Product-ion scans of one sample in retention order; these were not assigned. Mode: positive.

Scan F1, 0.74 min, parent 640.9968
VS (over 70%):
602.023
S (30 to 70%):
170.971, 274.222, 280.984, 389.890, 392.811, 565.598, 587.843
M (10 to 30%):
344.407, 370.953, 398.968, 443.176, 444.923, 477.975, 480.700, 493.066, 521.992, 525.879, 539.030, 548.207, 558.003, 564.768, 589.452, 597.124, 600.071, 617.964, 625.758

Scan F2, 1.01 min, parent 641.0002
VS (over 70%):
641.004
M (10 to 30%):
374.970, 395.974, 457.917, 559.207, 595.903, 602.018, 603.049
W (up to 10%):
243.943, 266.892, 302.022, 311.077, 334.932, 339.213, 340.254, 460.991, 520.007, 523.023, 532.687, 540.004, 550.791, 581.206, 601.927, 603.015, 620.289

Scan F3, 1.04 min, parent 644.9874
VS (over 70%):
439.980, 469.035, 569.263, 585.945, 602.009, 641.468
S (30 to 70%):
218.908, 284.930, 311.003, 319.960, 343.789, 363.055, 491.118, 501.710, 511.554, 513.103, 514.753, 619.962, 631.019, 635.136, 641.995

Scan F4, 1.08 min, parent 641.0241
VS (over 70%):
450.368, 458.894, 602.038, 622.030
S (30 to 70%):
182.968, 246.865, 254.925, 300.917, 313.906, 342.964, 404.114, 511.362, 537.072, 552.717, 568.943, 582.027, 582.691, 599.956, 613.043, 614.784, 614.979

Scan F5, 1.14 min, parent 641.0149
VS (over 70%):
602.028
S (30 to 70%):
184.968, 225.934, 260.897, 296.000, 422.824, 500.037, 542.007, 544.999, 546.258, 592.231, 603.033, 611.268, 622.027
M (10 to 30%):
261.912, 268.927, 308.939, 336.923, 387.828, 397.964, 401.843, 432.729, 436.981, 475.932, 521.704, 554.608, 579.127, 579.362, 581.412, 586.721, 601.977, 619.967

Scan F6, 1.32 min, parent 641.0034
VS (over 70%):
602.021
S (30 to 70%):
183.952, 447.379, 459.983, 493.603, 640.999
M (10 to 30%):
273.003, 373.966, 387.091, 439.178, 455.015, 477.939, 527.750, 538.769, 541.019, 562.039, 582.606, 582.916, 604.007, 605.032, 614.793, 617.949, 622.033, 635.580, 638.961

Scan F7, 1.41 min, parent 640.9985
VS (over 70%):
602.022
S (30 to 70%):
430.207, 524.750, 566.826, 582.011, 601.032, 641.000
M (10 to 30%):
247.901, 332.934, 372.753, 394.961, 411.916, 454.827, 506.910, 522.002, 526.391, 561.997, 565.707, 575.445, 601.810, 603.012, 624.869

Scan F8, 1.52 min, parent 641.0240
VS (over 70%):
476.492, 486.711, 573.756
S (30 to 70%):
122.996, 265.949, 281.324, 356.819, 401.989, 432.875, 486.020, 495.962, 530.861, 541.007, 551.444, 557.016, 582.018, 601.882, 602.017, 603.024

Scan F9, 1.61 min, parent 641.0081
VS (over 70%):
602.021, 641.004
S (30 to 70%):
300.789, 307.991, 311.908, 457.097, 521.993, 536.550, 562.010, 592.198
M (10 to 30%):
99.984, 149.948, 188.944, 232.922, 276.891, 310.936, 311.114, 312.988, 323.930, 349.865, 387.025, 395.112, 446.941, 458.005, 470.888, 505.823, 518.889, 540.023, 579.744, 581.999, 582.025, 592.670, 602.397, 614.136, 619.955

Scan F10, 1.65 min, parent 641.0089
VS (over 70%):
602.023
S (30 to 70%):
203.957, 246.926, 256.830, 319.056, 395.956, 398.903, 432.967, 464.083, 464.338, 500.796, 510.352, 536.834, 539.027, 548.020, 576.754, 582.016
M (10 to 30%):
455.993, 467.989, 479.813, 496.021, 512.743, 530.771, 534.753, 549.017, 594.494, 596.926

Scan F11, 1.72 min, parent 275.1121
VS (over 70%):
275.110
M (10 to 30%):
107.074
W (up to 10%):
160.905, 188.876, 191.052, 192.943, 221.827, 233.972

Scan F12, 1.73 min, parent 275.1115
VS (over 70%):
275.112
M (10 to 30%):
231.091
W (up to 10%):
135.967, 137.047, 153.092, 193.979, 205.007, 212.759, 213.055, 215.095, 222.863, 246.115, 250.901, 252.990, 259.116

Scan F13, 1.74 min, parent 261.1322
VS (over 70%):
261.131
M (10 to 30%):
186.968, 244.117, 259.169
W (up to 10%):
127.094, 134.937, 167.010, 185.080, 187.949, 203.055, 204.933, 217.037, 226.914, 232.023, 238.868, 252.943

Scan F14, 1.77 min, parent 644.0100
VS (over 70%):
644.006
M (10 to 30%):
338.006, 522.757, 602.017, 603.027, 641.017
W (up to 10%):
168.021, 309.953, 361.175, 410.931, 451.059, 469.859, 490.038, 495.055, 508.772, 541.814, 544.760, 561.159, 577.205, 610.145, 617.976, 619.956, 622.028, 641.711

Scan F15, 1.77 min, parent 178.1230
VS (over 70%):
178.124
S (30 to 70%):
119.047
M (10 to 30%):
91.055
W (up to 10%):
132.084, 134.925, 135.948, 136.932, 138.014, 149.013, 158.963

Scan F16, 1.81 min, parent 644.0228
VS (over 70%):
602.026, 641.005
S (30 to 70%):
289.987, 351.965, 495.761, 564.164, 568.500, 570.944, 596.056
M (10 to 30%):
212.204, 228.913, 266.900, 285.955, 352.023, 363.859, 373.967, 383.073, 428.252, 444.971, 501.983, 506.842, 507.035, 508.013, 563.836, 582.002, 583.423, 592.659, 599.649, 601.055, 603.039, 615.502, 639.983, 640.931, 641.481, 642.009

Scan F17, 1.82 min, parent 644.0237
VS (over 70%):
641.011, 641.498
S (30 to 70%):
133.104, 228.013, 302.909, 316.976, 327.964, 493.740, 518.020, 538.012, 540.007, 602.022, 603.029, 640.584
M (10 to 30%):
197.031, 294.941, 330.935, 331.962, 351.948, 369.898, 391.981, 442.944, 467.000, 508.024, 541.987, 559.007, 559.719, 582.047, 586.919, 613.796

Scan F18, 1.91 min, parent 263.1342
VS (over 70%):
261.132
S (30 to 70%):
263.135
W (up to 10%):
152.870, 160.088, 189.009, 200.989, 212.116, 241.926, 249.870, 250.935, 258.015

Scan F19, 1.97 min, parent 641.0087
VS (over 70%):
641.006
M (10 to 30%):
228.915, 302.062, 312.736, 361.071, 377.851, 381.216, 394.998, 468.132, 473.003, 483.932, 535.195, 551.723, 561.952, 562.013, 594.327, 601.146, 602.029, 602.931, 603.019, 603.056, 618.762, 622.030

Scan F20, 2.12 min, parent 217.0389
VS (over 70%):
95.089, 144.083
S (30 to 70%):
130.937, 158.932, 164.035, 177.004, 182.912, 198.125, 198.180, 199.028, 211.956

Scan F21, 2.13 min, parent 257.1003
VS (over 70%):
257.100
S (30 to 70%):
171.011
M (10 to 30%):
90.064, 128.956, 176.044, 215.130, 233.016, 239.144
W (up to 10%):
90.947, 106.953, 118.948, 129.054, 146.118, 187.021, 194.030, 212.036, 238.014, 251.932, 253.024

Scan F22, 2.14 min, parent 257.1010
VS (over 70%):
257.099
W (up to 10%):
122.956, 140.069, 166.038, 171.003, 189.020, 232.911, 233.015, 235.052, 238.022, 241.114, 243.983

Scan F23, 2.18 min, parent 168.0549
VS (over 70%):
168.054
M (10 to 30%):
84.958, 125.987
W (up to 10%):
88.979, 117.038, 132.959, 137.051, 139.053, 140.050, 143.980, 143.999, 144.957, 145.024, 147.036, 148.055, 149.025, 149.987, 150.055, 150.969, 156.043

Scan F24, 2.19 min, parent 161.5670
VS (over 70%):
139.052
S (30 to 70%):
126.045
M (10 to 30%):
78.952, 91.024, 100.991, 104.034, 131.049, 145.016, 148.056, 152.059
W (up to 10%):
119.005, 124.990, 127.012, 135.051, 137.006, 138.044

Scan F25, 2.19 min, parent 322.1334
VS (over 70%):
320.140
W (up to 10%):
196.853, 207.058, 218.111, 218.153, 251.076, 261.135, 262.133, 283.048, 319.137, 320.090

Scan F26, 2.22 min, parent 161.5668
VS (over 70%):
139.051
S (30 to 70%):
114.955, 122.017, 125.963, 126.046, 134.959, 137.016, 139.981, 143.070, 145.020, 147.057

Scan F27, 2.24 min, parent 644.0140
VS (over 70%):
644.013
M (10 to 30%):
247.996, 506.581, 521.278, 602.032, 641.003
W (up to 10%):
169.116, 224.935, 270.113, 374.132, 453.122, 469.170, 472.891, 475.765, 480.359, 490.818, 498.008, 509.228, 513.696, 521.883, 548.951, 561.940, 565.345, 569.045, 596.465, 597.946, 612.864, 641.502

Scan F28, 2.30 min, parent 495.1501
VS (over 70%):
495.144
M (10 to 30%):
119.093, 265.102, 325.924, 441.185, 493.220
W (up to 10%):
169.008, 239.067, 256.943, 257.156, 268.980, 288.154, 298.072, 330.938, 375.197, 382.116, 385.916, 386.018, 413.036, 424.923, 426.263, 435.001, 460.812, 467.159, 469.839

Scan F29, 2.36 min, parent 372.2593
VS (over 70%):
123.116, 200.075, 327.208, 339.321, 372.262
S (30 to 70%):
84.007, 89.057, 133.090, 134.107, 187.086, 189.059, 191.094, 217.080, 229.923, 233.098, 243.059, 249.089, 268.097, 268.933, 276.931, 277.903, 287.945, 289.993, 290.920, 323.089, 323.962, 329.252, 337.147, 337.191, 337.999, 355.157, 358.014, 369.011

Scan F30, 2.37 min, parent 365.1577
VS (over 70%):
363.163
M (10 to 30%):
305.157, 365.160

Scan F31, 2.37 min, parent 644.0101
VS (over 70%):
644.002
S (30 to 70%):
641.005
M (10 to 30%):
248.987, 359.919, 552.772, 602.015, 622.038, 641.491
W (up to 10%):
238.897, 239.951, 247.938, 247.962, 257.168, 283.930, 326.020, 331.084, 333.950, 347.001, 362.158, 372.946, 390.825, 416.965, 417.367, 420.019, 457.047, 480.919, 517.998, 521.914, 555.454, 557.965, 579.944, 582.013, 595.576, 603.014, 618.972, 639.960

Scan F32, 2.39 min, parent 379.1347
VS (over 70%):
377.142, 379.134
M (10 to 30%):
265.098, 308.347, 319.138, 320.145
W (up to 10%):
81.071, 145.021, 177.114, 207.048, 221.067, 247.083, 247.935, 252.078, 261.136, 266.111, 277.096, 291.112, 314.905, 321.043, 327.057, 331.213, 358.934, 363.207, 373.953, 376.015, 377.195

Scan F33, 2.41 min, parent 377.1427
VS (over 70%):
377.144
W (up to 10%):
81.071, 88.871, 115.958, 133.969, 134.091, 149.013, 167.941, 169.007, 212.021, 229.126, 233.159, 242.995, 247.081, 256.073, 290.908, 291.112, 305.153, 319.139, 320.145, 331.868, 333.014, 335.161, 337.194, 346.054, 357.094, 358.161, 360.160, 361.075, 363.014

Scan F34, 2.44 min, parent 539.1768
VS (over 70%):
539.180
M (10 to 30%):
419.218, 440.673
W (up to 10%):
80.024, 136.008, 158.998, 182.939, 206.128, 225.048, 227.947, 237.895, 261.134, 361.167, 372.130, 375.166, 401.098, 417.210, 419.705, 443.206, 456.204, 467.892, 470.027, 474.975, 475.154, 483.193, 486.880, 488.082, 517.614, 519.176, 520.727, 523.253, 537.185

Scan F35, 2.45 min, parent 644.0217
VS (over 70%):
538.004, 602.028, 640.998
S (30 to 70%):
151.108, 192.099, 192.970, 218.951, 219.053, 224.985, 285.970, 290.943, 304.189, 305.057, 313.882, 348.995, 353.965, 360.044, 372.087, 401.896, 431.036, 455.985, 481.933, 487.183, 524.805, 530.735, 534.849, 551.073, 562.984, 572.004, 583.741, 605.109, 616.682, 637.964, 641.504
M (10 to 30%):
526.958, 551.120

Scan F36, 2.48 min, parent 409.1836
VS (over 70%):
407.190, 409.185
W (up to 10%):
349.183

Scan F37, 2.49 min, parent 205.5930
VS (over 70%):
161.064, 183.079
S (30 to 70%):
139.053, 163.028
M (10 to 30%):
97.859, 126.045, 145.018, 147.083, 181.041, 184.087, 189.048
W (up to 10%):
84.079, 84.959, 103.075, 117.036, 119.920, 127.007, 148.052, 154.976, 162.976, 164.022, 171.033, 182.042, 191.996

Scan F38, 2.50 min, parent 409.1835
VS (over 70%):
407.189, 409.186
W (up to 10%):
349.178

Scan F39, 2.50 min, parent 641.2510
VS (over 70%):
371.227
M (10 to 30%):
89.059, 133.086, 156.010, 177.113, 271.032, 372.229

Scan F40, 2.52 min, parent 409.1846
VS (over 70%):
407.190
M (10 to 30%):
349.184
W (up to 10%):
409.187

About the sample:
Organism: Homo sapiens
Instrument: maXis impact HD
Preparation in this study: Fecal swabs extracted with 90% ethanol, sonicated, dried and resuspended. Reverse-phase UHPLC (Kinetex C18) with a Bruker maXis Impact HD qTOF, positive ESI, data-dependent MS/MS, 13 min gradient.
Sample: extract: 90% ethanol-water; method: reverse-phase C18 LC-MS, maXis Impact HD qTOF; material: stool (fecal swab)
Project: American Gut Phase 1 - Metabolomics
Repository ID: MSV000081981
